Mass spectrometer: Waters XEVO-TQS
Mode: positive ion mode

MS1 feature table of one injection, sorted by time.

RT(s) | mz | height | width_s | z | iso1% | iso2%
232 | 570.131 | 9.2e6 | 8 | - | - | -
233 | 139.561 | 1.4e7 | 106 | - | - | -
233 | 164.722 | 1.3e7 | 41 | - | - | -
233 | 686.819 | 1.1e7 | 13 | - | - | -
233 | 165.298 | 1.1e7 | 10 | - | - | -
233 | 760.619 | 1.1e7 | 18 | - | - | -
233 | 460.223 | 9.9e6 | 5 | - | - | -
234 | 180.535 | 1.3e7 | 50 | - | - | -
234 | 358.761 | 1.2e7 | 26 | - | - | -
234 | 335.204 | 9.3e6 | 10 | - | - | -
235 | 165.170 | 1.3e7 | 42 | - | - | -
236 | 358.441 | 1.3e7 | 60 | - | - | -
236 | 358.377 | 1.2e7 | 25 | - | - | -
236 | 799.279 | 1.1e7 | 10 | - | - | -
236 | 387.760 | 1.1e7 | 39 | - | - | -
236 | 687.139 | 1.1e7 | 14 | - | - | -
236 | 334.948 | 1.1e7 | 6 | - | - | -
237 | 460.031 | 1.1e7 | 40 | - | - | -
237 | 358.697 | 1.1e7 | 32 | - | - | -
237 | 570.515 | 1.1e7 | 5 | - | - | -
237 | 306.332 | 1.0e7 | 7 | - | - | -
237 | 460.095 | 1.0e7 | 13 | - | - | -
237 | 686.755 | 1.0e7 | 6 | - | - | -
239 | 91.223 | 1.0e7 | 7 | - | - | -
240 | 798.895 | 1.4e7 | 67 | - | - | -
240 | 799.151 | 1.1e7 | 10 | - | - | -
240 | 570.323 | 1.1e7 | 26 | - | - | -
240 | 834.162 | 1.0e7 | 19 | - | - | -
241 | 358.505 | 1.3e7 | 24 | - | - | -
241 | 358.633 | 1.1e7 | 32 | - | - | -
241 | 460.287 | 1.1e7 | 8 | - | - | -
241 | 358.890 | 1.1e7 | 32 | - | - | -
241 | 799.599 | 1.0e7 | 8 | - | - | -
241 | 90.839 | 9.9e6 | 7 | - | - | -
242 | 799.407 | 1.1e7 | 10 | - | - | -
242 | 761.195 | 9.6e6 | 12 | - | - | -
242 | 362.858 | 9.1e6 | 11 | - | - | -
243 | 306.268 | 1.1e7 | 10 | - | - | -
244 | 460.352 | 1.2e7 | 15 | - | - | -
244 | 460.159 | 1.1e7 | 17 | - | - | -
244 | 358.825 | 1.0e7 | 43 | - | - | -
247 | 267.410 | 1.1e7 | 16 | - | - | -
247 | 402.548 | 1.1e7 | 16 | - | - | -
248 | 687.011 | 1.2e7 | 16 | - | - | -
248 | 833.266 | 1.1e7 | 24 | - | - | -
249 | 751.274 | 1.1e7 | 8 | - | - | -
249 | 306.140 | 1.0e7 | 10 | - | - | -
250 | 751.210 | 1.0e7 | 15 | - | - | -
250 | 750.634 | 1.0e7 | 26 | - | - | -
250 | 570.131 | 9.5e6 | 13 | - | - | -
252 | 570.259 | 1.1e7 | 5 | - | - | -
253 | 358.313 | 9.2e6 | 17 | - | - | -
254 | 609.561 | 1.3e7 | 26 | - | - | -
254 | 335.332 | 9.4e6 | 8 | - | - | -
255 | 798.511 | 1.2e7 | 21 | - | - | -
256 | 459.967 | 1.1e7 | 17 | - | - | -
256 | 709.862 | 1.1e7 | 10 | - | - | -
256 | 799.215 | 1.0e7 | 19 | - | - | -
257 | 401.843 | 9.8e6 | 10 | - | - | -
258 | 325.857 | 1.2e7 | 18 | - | - | -
258 | 610.521 | 9.3e6 | 12 | - | - | -
259 | 687.139 | 1.1e7 | 7 | - | - | -
259 | 761.131 | 1.0e7 | 13 | - | - | -
260 | 91.223 | 1.2e7 | 12 | - | - | -
260 | 358.761 | 1.1e7 | 11 | - | - | -
260 | 799.279 | 1.1e7 | 8 | - | - | -
260 | 362.858 | 1.0e7 | 13 | - | - | -
261 | 687.075 | 1.1e7 | 62 | - | - | -
261 | 358.953 | 9.2e6 | 7 | - | - | -
262 | 267.410 | 1.0e7 | 4 | - | - | -
264 | 145.195 | 1.4e7 | 97 | - | - | -
264 | 269.394 | 1.3e7 | 48 | - | - | -
264 | 358.569 | 1.1e7 | 48 | - | - | -
264 | 799.471 | 1.0e7 | 18 | - | - | -
264 | 358.890 | 1.0e7 | 8 | - | - | -
265 | 270.290 | 1.2e7 | 50 | - | - | -
265 | 610.713 | 9.1e6 | 4 | - | - | -
266 | 306.204 | 9.7e6 | 16 | - | - | -
270 | 799.343 | 1.1e7 | 12 | - | - | -
270 | 709.925 | 9.9e6 | 11 | - | - | -
270 | 161.969 | 9.0e6 | 8 | - | - | -
271 | 268.562 | 1.3e7 | 54 | - | - | -
271 | 609.497 | 1.0e7 | 11 | - | - | -
272 | 799.407 | 1.0e7 | 12 | - | - | -
273 | 165.042 | 1.0e7 | 12 | - | - | -
273 | 164.914 | 9.5e6 | 13 | - | - | -
274 | 710.054 | 1.1e7 | 30 | - | - | -
274 | 325.857 | 1.0e7 | 6 | - | - | -
275 | 516.170 | 1.2e7 | 52 | - | - | -
276 | 331.555 | 1.3e7 | 26 | - | - | -
276 | 834.098 | 1.3e7 | 57 | - | - | -
277 | 91.095 | 1.2e7 | 6 | - | - | -
277 | 90.967 | 1.1e7 | 18 | - | - | -
277 | 306.076 | 1.0e7 | 13 | - | - | -
277 | 487.877 | 1.0e7 | 14 | - | - | -
278 | 799.599 | 1.0e7 | 6 | - | - | -
280 | 709.925 | 9.9e6 | 11 | - | - | -
283 | 91.223 | 9.9e6 | 13 | - | - | -
284 | 358.441 | 1.1e7 | 5 | - | - | -
284 | 710.246 | 9.8e6 | 6 | - | - | -
